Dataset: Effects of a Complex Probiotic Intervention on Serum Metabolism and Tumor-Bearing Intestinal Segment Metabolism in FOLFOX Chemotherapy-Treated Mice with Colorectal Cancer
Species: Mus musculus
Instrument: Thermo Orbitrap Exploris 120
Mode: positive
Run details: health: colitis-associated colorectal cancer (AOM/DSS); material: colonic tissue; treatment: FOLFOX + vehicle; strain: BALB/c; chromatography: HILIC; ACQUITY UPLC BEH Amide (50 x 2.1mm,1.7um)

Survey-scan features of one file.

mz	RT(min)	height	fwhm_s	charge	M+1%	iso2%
168.065	0.66	1.1e6	12	-	-	-
758.479	0.67	2.6e6	8	1	41	-
797.528	0.67	2.1e6	7	-	-	-
760.491	0.67	1.6e6	7	1	39	-
771.570	0.67	1.2e6	8	-	-	-
366.336	0.67	1.2e6	5	1	34	-
84.733	0.67	9.3e5	8	-	-	-
81.507	0.67	9.0e5	7	-	-	-
728.520	0.67	7.4e5	7	1	44	-
84.062	0.67	6.9e5	8	-	-	-
770.061	0.67	6.4e5	3	-	-	-
771.065	0.67	5.9e5	4	-	-	-
340.320	0.67	5.7e5	4	-	-	-
758.710	0.67	5.1e5	4	-	-	-
704.557	0.67	4.3e5	3	-	-	-
652.412	0.67	3.3e5	5	-	-	-
184.056	0.67	3.0e5	3	-	-	-
82.953	0.67	3.0e5	6	-	-	-
262.139	0.67	2.6e5	4	-	-	-
784.077	0.67	2.6e5	7	-	-	-
372.243	0.68	2.8e6	5	1	29	-
702.542	0.68	2.4e6	9	-	-	-
108.055	0.68	2.4e6	4	-	-	-
81.395	0.68	2.2e6	6	-	-	-
700.525	0.68	1.7e6	9	-	-	-
348.326	0.68	1.1e6	7	1	35	-
770.509	0.68	7.0e5	11	-	-	-
760.465	0.68	6.4e5	7	-	-	-
184.206	0.68	5.7e5	5	-	-	-
314.305	0.68	4.7e5	5	-	-	-
81.171	0.68	3.6e5	8	-	-	-
696.438	0.68	2.9e5	7	-	-	-
83.068	0.68	2.7e5	7	-	-	-
330.336	0.68	2.3e5	5	-	-	-
81.619	0.69	2.9e6	4	-	-	-
720.589	0.69	1.4e6	9	1	43	14
81.731	0.69	1.3e6	7	-	-	-
81.842	0.69	2.7e5	6	-	-	-
309.109	0.69	2.5e5	15	-	-	-
760.511	0.70	1.5e6	8	-	-	-
759.535	0.70	9.9e5	3	-	-	-
150.055	0.70	7.6e5	12	-	-	-
692.558	0.70	4.8e5	7	-	-	-
302.170	0.70	4.2e5	7	-	-	-
749.585	0.70	4.0e5	9	-	-	-
82.729	0.70	3.5e5	7	-	-	-
738.505	0.70	3.4e5	7	1	36	-
827.596	0.70	2.7e5	8	-	-	-
584.473	0.70	2.5e5	19	-	-	-
331.197	0.70	2.4e5	7	-	-	-
674.510	0.70	2.2e5	5	-	-	-
370.258	0.71	6.5e5	11	-	-	-
113.071	0.71	4.4e5	5	-	-	-
163.042	0.71	3.8e5	5	-	-	-
550.340	0.71	2.8e5	7	-	-	-
381.263	0.71	2.7e5	10	-	-	-
718.536	0.72	2.5e6	9	1	41	-
300.191	0.72	1.7e6	6	1	13	-
704.521	0.72	1.6e6	7	1	48	-
529.529	0.72	6.2e5	6	1	40	-
690.505	0.72	5.8e5	8	-	-	-
99.055	0.72	5.3e5	31	-	-	-
678.504	0.72	4.8e5	7	-	-	-
454.388	0.72	4.7e5	7	-	-	-
714.506	0.72	4.6e5	7	1	54	-
78.505	0.72	4.6e5	8	-	-	-
400.378	0.72	4.1e5	5	-	-	-
750.600	0.72	3.8e5	7	-	-	-
802.593	0.72	3.3e5	9	-	-	-
813.680	0.72	3.2e5	9	-	-	-
482.404	0.72	2.8e5	29	-	-	-
702.505	0.72	2.8e5	7	-	-	-
339.289	0.72	2.4e5	11	-	-	-
496.420	0.72	2.4e5	69	-	-	-
496.309	0.72	2.2e5	9	-	-	-
358.227	0.73	1.4e6	5	1	23	-
826.595	0.73	5.1e5	9	-	-	-
483.296	0.73	4.3e5	11	-	-	-
266.172	0.73	3.5e5	4	-	-	-
299.080	0.73	3.4e5	5	-	-	-
452.373	0.73	3.4e5	10	-	-	-
693.561	0.73	2.5e5	5	-	-	-
244.190	0.74	2.5e6	4	1	16	-
318.300	0.74	1.7e6	3	-	-	-
270.315	0.74	1.5e6	6	1	21	-
110.071	0.74	1.3e6	26	-	-	-
207.097	0.74	1.1e6	5	-	-	-
180.174	0.74	5.8e5	3	-	-	-
99.092	0.74	4.8e5	23	-	-	-
198.185	0.74	4.7e5	4	-	-	-
140.082	0.74	3.6e5	6	-	-	-
800.579	0.74	3.0e5	10	-	-	-
146.060	0.74	2.9e5	26	-	-	-
251.077	0.76	7.6e5	7	-	-	-
731.608	0.76	6.4e5	17	-	-	-
175.086	0.76	4.4e5	25	-	-	-
275.277	0.76	4.1e5	19	-	-	-
999.602	0.76	3.3e5	8	1	66	58
72.081	0.76	3.2e5	25	-	-	-
811.662	0.76	2.6e5	11	-	-	-
491.277	0.76	2.3e5	15	-	-	-
428.373	0.77	1.5e6	12	1	30	-
177.087	0.77	1.0e6	5	-	-	-
316.320	0.77	4.9e5	7	-	-	-
314.341	0.77	2.9e5	8	-	-	-
159.076	0.77	2.9e5	4	-	-	-
464.282	0.78	1.6e6	11	1	33	-
166.050	0.78	1.6e6	7	-	-	-
482.293	0.78	1.5e6	11	-	-	-
217.118	0.78	1.4e6	4	-	-	-
426.357	0.78	1.3e6	14	1	31	-
538.260	0.78	1.2e6	11	-	-	-
522.285	0.78	1.2e6	11	1	32	-
189.066	0.78	7.7e5	25	-	-	-
448.342	0.78	6.6e5	10	-	-	-
398.290	0.78	5.6e5	13	-	-	-
372.347	0.78	5.5e5	7	-	-	-
187.107	0.78	5.0e5	5	-	-	-
452.221	0.78	4.0e5	11	-	-	-
120.065	0.78	3.2e5	22	-	-	-
430.404	0.78	3.2e5	4	-	-	-
274.274	0.79	2.2e6	20	-	-	-
545.362	0.79	7.0e5	11	1	33	-
231.058	0.79	5.6e5	34	-	-	-
166.072	0.79	4.7e5	5	-	-	-
498.288	0.79	4.3e5	9	-	-	-
363.253	0.79	3.3e5	9	-	-	-
171.055	0.79	2.5e5	26	-	-	-
242.284	0.80	2.4e6	6	1	20	-
282.119	0.80	1.4e6	5	-	-	-
758.531	0.80	7.6e5	4	-	-	-
497.278	0.80	5.0e5	13	-	-	-
232.129	0.80	4.3e5	5	-	-	-
267.108	0.80	3.0e5	5	-	-	-
122.071	0.80	2.8e5	31	-	-	-
173.071	0.81	9.7e5	26	1	11	-
511.303	0.81	9.5e5	12	-	-	-
286.310	0.81	9.3e5	8	1	21	-
513.318	0.81	8.8e5	12	1	33	46
552.239	0.81	5.2e5	19	-	-	-
137.071	0.81	4.8e5	26	-	-	-
495.307	0.81	4.1e5	11	-	-	-
493.292	0.81	3.7e5	11	1	27	-
539.263	0.81	3.2e5	11	-	-	-
344.316	0.81	3.1e5	8	-	-	-
248.124	0.81	3.1e5	8	-	-	-
729.596	0.81	2.8e5	17	-	-	-
344.212	0.81	2.7e5	5	-	-	-
214.118	0.81	2.6e5	5	-	-	-
148.039	0.81	2.4e5	23	-	-	-
162.077	0.81	2.3e5	22	-	-	-
444.332	0.82	6.6e5	5	1	25	-
536.265	0.82	5.5e5	19	-	-	-
496.272	0.82	5.4e5	18	-	-	-
167.081	0.82	4.3e5	27	-	-	-
78.175	0.82	2.2e5	17	-	-	-
440.300	0.83	4.7e5	7	1	30	-
180.088	0.84	2.6e6	5	1	7	-
388.269	0.84	6.6e5	17	1	27	-
125.071	0.84	5.6e5	30	-	-	-
97.039	0.84	4.7e5	27	-	-	-
81.045	0.84	3.7e5	28	-	-	-
412.269	0.84	2.3e5	5	-	-	-
165.051	0.86	1.7e6	21	-	-	-
509.288	0.86	4.6e5	15	-	-	-
214.253	0.86	4.5e5	7	-	-	-
701.562	0.86	4.2e5	19	-	-	-
142.035	0.86	2.5e5	22	-	-	-
512.306	0.86	2.4e5	14	-	-	-
181.028	0.87	1.2e6	20	-	-	-
235.119	0.87	1.0e6	7	-	-	-
149.071	0.87	6.0e5	23	-	-	-
226.159	0.87	4.7e5	7	-	-	-
183.061	0.87	3.7e5	19	-	-	-
303.166	0.87	3.3e5	3	-	-	-
559.341	0.87	3.2e5	19	-	-	-
299.089	0.87	2.6e5	23	-	-	-
326.088	0.88	1.4e6	5	1	14	-
302.305	0.88	1.2e6	6	1	21	-
140.002	0.88	9.9e5	21	-	-	-
400.306	0.88	8.3e5	3	-	-	-
316.284	0.88	7.9e5	5	1	22	-
332.316	0.88	7.1e5	4	-	-	-
566.332	0.88	6.8e5	3	1	37	-
97.076	0.88	4.9e5	31	-	-	-
258.144	0.88	4.2e5	5	-	-	-
319.227	0.88	3.5e5	3	-	-	-
377.230	0.88	3.4e5	3	-	-	-
337.237	0.88	3.3e5	4	-	-	-
126.102	0.88	3.2e5	23	-	-	-
218.092	0.88	3.2e5	23	-	-	-
191.081	0.88	3.2e5	23	-	-	-
272.294	0.88	3.0e5	5	-	-	-
104.070	0.88	2.5e5	9	-	-	-
710.593	0.89	7.7e5	2	-	-	-
877.579	0.89	5.1e5	3	1	55	-
357.278	0.89	4.7e5	3	-	-	-
331.196	0.89	3.9e5	3	-	-	-
823.547	0.89	3.3e5	3	-	-	-
899.561	0.89	3.2e5	3	-	-	-
892.596	0.89	2.4e5	3	-	-	-
335.221	0.90	1.4e6	7	1	21	-
313.273	0.90	1.1e6	12	-	-	-
300.289	0.90	1.1e6	3	-	-	-
262.139	0.90	1.0e6	5	-	-	-
317.211	0.90	1.0e6	5	1	25	-
282.279	0.90	5.3e5	3	-	-	-
802.581	0.90	5.1e5	2	-	-	-
371.229	0.90	4.8e5	13	-	-	-
258.108	0.90	4.3e5	5	-	-	-
424.342	0.90	3.4e5	15	-	-	-
202.180	0.90	2.7e5	9	-	-	-
290.134	0.90	2.6e5	7	-	-	-
86.096	0.90	2.5e5	29	-	-	-
95.060	0.90	2.4e5	7	-	-	-
218.113	0.91	3.0e6	4	1	7	-
200.103	0.91	1.8e6	3	-	-	-
201.087	0.91	1.2e6	4	-	-	-
449.266	0.91	1.1e6	14	1	26	-
530.345	0.91	9.8e5	13	1	28	-
215.102	0.91	6.7e5	6	-	-	-
118.086	0.91	3.8e5	27	-	-	-
273.090	0.91	3.5e5	4	-	-	-
556.330	0.91	3.3e5	14	-	-	-
129.102	0.91	2.7e5	28	-	-	-
167.048	0.91	2.6e5	21	-	-	-
288.155	0.92	1.4e6	5	1	13	-
423.214	0.92	9.4e5	5	1	24	-
122.081	0.92	5.0e5	22	-	-	-
128.143	0.92	4.3e5	33	-	-	-
169.061	0.92	4.0e5	23	-	-	-
170.092	0.93	2.2e6	11	1	8	-
507.269	0.93	1.9e6	12	1	25	-
523.243	0.93	1.5e6	10	1	26	10
407.240	0.93	1.5e6	6	1	24	-
86.060	0.93	4.7e5	31	-	-	-
432.420	0.93	3.1e5	4	-	-	-
104.992	0.93	3.0e5	19	-	-	-
446.399	0.93	2.7e5	4	-	-	-
325.103	0.93	2.4e5	10	-	-	-
186.221	0.94	2.6e6	7	1	14	-
400.342	0.94	1.0e6	18	-	-	-
140.118	0.94	5.0e5	26	-	-	-
199.001	0.94	4.4e5	25	-	-	-
88.076	0.94	3.9e5	28	-	-	-
113.046	0.94	2.6e5	23	-	-	-
70.029	0.96	1.1e6	27	-	-	-
199.999	0.96	3.5e5	17	-	-	-
248.124	0.96	3.2e5	4	-	-	-
361.208	0.96	3.1e5	14	-	-	-
124.024	0.96	2.4e5	17	-	-	-
151.061	0.97	9.2e5	7	-	-	-
177.066	0.97	5.7e5	24	-	-	-
158.165	0.97	5.7e5	13	-	-	-
87.055	0.97	4.9e5	28	-	-	-
283.103	0.97	4.7e5	8	-	-	-
184.003	0.97	2.6e5	13	-	-	-
74.060	0.98	8.1e5	20	-	-	-
119.081	0.98	4.6e5	4	-	-	-
321.059	0.98	2.7e5	7	-	-	-
244.129	0.99	8.4e5	5	-	-	-
132.102	0.99	5.9e5	27	-	-	-
401.345	0.99	3.0e5	19	-	-	-
150.112	1.00	1.3e6	5	-	-	-
88.050	1.00	3.0e5	23	-	-	-
272.160	1.01	1.2e6	9	-	-	-
393.225	1.01	5.6e5	15	-	-	-
307.075	1.01	5.3e5	7	-	-	-
409.199	1.01	5.0e5	15	1	26	-
232.129	1.02	9.7e5	3	-	-	-
650.439	1.02	2.8e5	13	1	33	-
83.060	1.03	2.2e6	31	-	-	-
375.130	1.03	6.5e5	7	1	18	-
184.064	1.03	5.3e5	6	-	-	-
596.343	1.03	3.5e5	13	-	-	-
350.211	1.03	3.3e5	9	-	-	-
161.071	1.03	2.9e5	23	-	-	-
453.343	1.03	2.6e5	13	-	-	-
368.167	1.03	2.4e5	3	-	-	-
130.159	1.04	2.1e6	6	1	9	-
416.300	1.04	1.4e6	17	1	24	-
331.205	1.04	9.8e5	5	1	19	-
305.153	1.04	3.6e5	10	-	-	-
96.922	1.04	2.8e5	5	-	-	-
174.066	1.04	2.7e5	19	-	-	-
139.050	1.04	2.5e5	5	-	-	-
323.109	1.04	2.3e5	5	-	-	-
137.059	1.05	8.5e5	6	-	-	-
129.066	1.05	6.7e5	26	-	-	-
90.091	1.05	3.6e5	31	-	-	-
175.050	1.05	3.2e5	27	-	-	-
166.072	1.05	2.5e5	3	-	-	-
288.289	1.07	3.4e5	10	-	-	-
733.996	1.08	8.1e5	10	-	-	-
741.098	1.08	5.9e5	9	-	-	-
363.216	1.08	5.1e5	7	-	-	-
79.230	1.08	4.5e5	3	-	-	-
718.021	1.08	4.0e5	10	-	-	-
730.002	1.08	3.8e5	7	-	-	-
737.990	1.08	3.6e5	8	-	-	-
716.024	1.08	2.9e5	9	-	-	-
737.104	1.08	2.9e5	9	-	-	-
745.092	1.08	2.8e5	7	-	-	-
720.019	1.08	2.7e5	10	-	-	-
731.999	1.09	6.5e5	10	-	-	-
735.993	1.09	6.3e5	9	-	-	-
79.008	1.09	5.4e5	3	-	-	-
743.095	1.09	5.2e5	9	-	-	-
739.101	1.09	5.1e5	11	-	-	-
79.452	1.09	4.7e5	3	-	-	-
267.058	1.09	3.3e5	4	-	-	-
340.047	1.11	2.7e6	9	-	-	-
177.043	1.11	2.3e6	9	-	-	-
179.040	1.11	2.3e6	9	-	-	-
236.113	1.11	1.8e6	7	1	11	-
245.076	1.11	1.7e6	5	1	10	-
204.086	1.11	1.5e6	7	1	9	-
342.044	1.11	1.2e6	9	-	-	-
181.037	1.11	6.6e5	8	-	-	-
448.050	1.11	5.6e5	14	-	-	-
186.076	1.11	4.9e5	8	-	-	-
262.103	1.11	4.3e5	5	-	-	-
344.041	1.11	2.8e5	9	-	-	-
723.052	1.11	2.7e5	12	-	-	-
286.103	1.11	2.6e5	6	-	-	-
232.044	1.11	2.5e5	7	-	-	-
315.106	1.11	2.3e5	5	-	-	-
495.063	1.11	2.3e5	11	-	-	-
675.093	1.11	2.2e5	5	1	48	46
285.047	1.12	2.4e6	6	-	-	-
707.075	1.12	2.1e6	10	1	8	-
113.034	1.12	2.1e6	5	-	-	-
336.053	1.12	1.9e6	11	-	-	-
287.044	1.12	1.6e6	6	-	-	-
283.050	1.12	1.5e6	6	-	-	-
721.055	1.12	1.1e6	8	-	-	-
446.053	1.12	9.4e5	9	-	-	-
79.230	1.12	9.0e5	8	-	-	-
499.057	1.12	8.4e5	7	-	-	-
79.008	1.12	7.6e5	7	-	-	-
444.056	1.12	7.6e5	10	-	-	-
552.060	1.12	7.1e5	5	-	-	-
79.452	1.12	7.1e5	7	-	-	-
497.059	1.12	6.9e5	7	-	-	-
660.063	1.12	6.3e5	6	-	-	-
501.054	1.12	6.1e5	9	-	-	-
605.063	1.12	5.5e5	5	-	-	-
391.053	1.12	5.4e5	8	-	-	-
393.050	1.12	5.3e5	6	-	-	-
289.041	1.12	5.3e5	5	-	-	-
554.057	1.12	5.2e5	6	-	-	-
662.060	1.12	4.7e5	5	-	-	-
222.097	1.12	4.6e5	8	-	-	-
551.061	1.12	4.5e5	7	-	-	-
78.786	1.12	3.8e5	8	-	-	-
79.674	1.12	3.7e5	9	-	-	-
550.062	1.12	3.6e5	5	-	-	-
656.069	1.12	3.3e5	5	-	-	-
395.047	1.12	2.9e5	7	-	-	-
503.051	1.12	2.9e5	7	-	-	-
556.054	1.12	2.8e5	5	-	-	-
603.066	1.12	2.6e5	6	1	52	-
389.056	1.12	2.5e5	7	-	-	-
658.066	1.13	5.7e5	5	-	-	-
607.059	1.13	4.0e5	6	1	44	61
664.057	1.13	2.5e5	5	-	-	-
257.113	1.18	9.7e5	7	1	15	-
184.112	1.18	3.8e5	4	-	-	-
210.134	1.19	8.0e5	8	-	-	-
272.100	1.19	7.2e5	5	-	-	-
244.079	1.19	4.0e5	11	-	-	-
526.431	1.19	3.5e5	64	-	-	-
466.389	1.19	3.5e5	17	-	-	-
804.550	1.19	2.8e5	6	1	36	-
260.053	1.19	2.7e5	11	-	-	-
529.338	1.20	1.6e6	5	1	30	-
311.040	1.20	8.6e5	6	-	-	-
780.550	1.20	3.8e5	8	-	-	-
196.984	1.20	3.8e5	6	-	-	-
168.051	1.20	3.3e5	4	-	-	-
848.555	1.20	2.4e5	5	-	-	-
212.957	1.20	2.3e5	5	-	-	-
551.320	1.20	2.2e5	6	-	-	-
674.319	1.21	1.1e6	5	1	42	13
154.073	1.21	5.3e5	7	-	-	-
178.072	1.21	4.8e5	6	-	-	-
200.078	1.21	4.5e5	4	-	-	-
227.125	1.21	4.5e5	4	-	-	-
181.009	1.21	3.2e5	7	-	-	-
819.072	1.21	3.1e5	7	-	-	-
672.303	1.21	2.9e5	5	-	-	-
650.321	1.22	1.3e6	5	1	30	-
115.063	1.22	7.4e5	5	-	-	-
1198.082	1.22	6.0e5	10	-	-	-
690.293	1.22	4.9e5	5	1	43	-
251.101	1.22	3.5e5	5	-	-	-
1188.098	1.22	3.4e5	9	-	-	-
629.358	1.22	2.9e5	5	-	-	-
160.061	1.22	2.8e5	8	-	-	-
821.069	1.22	2.7e5	5	-	-	-
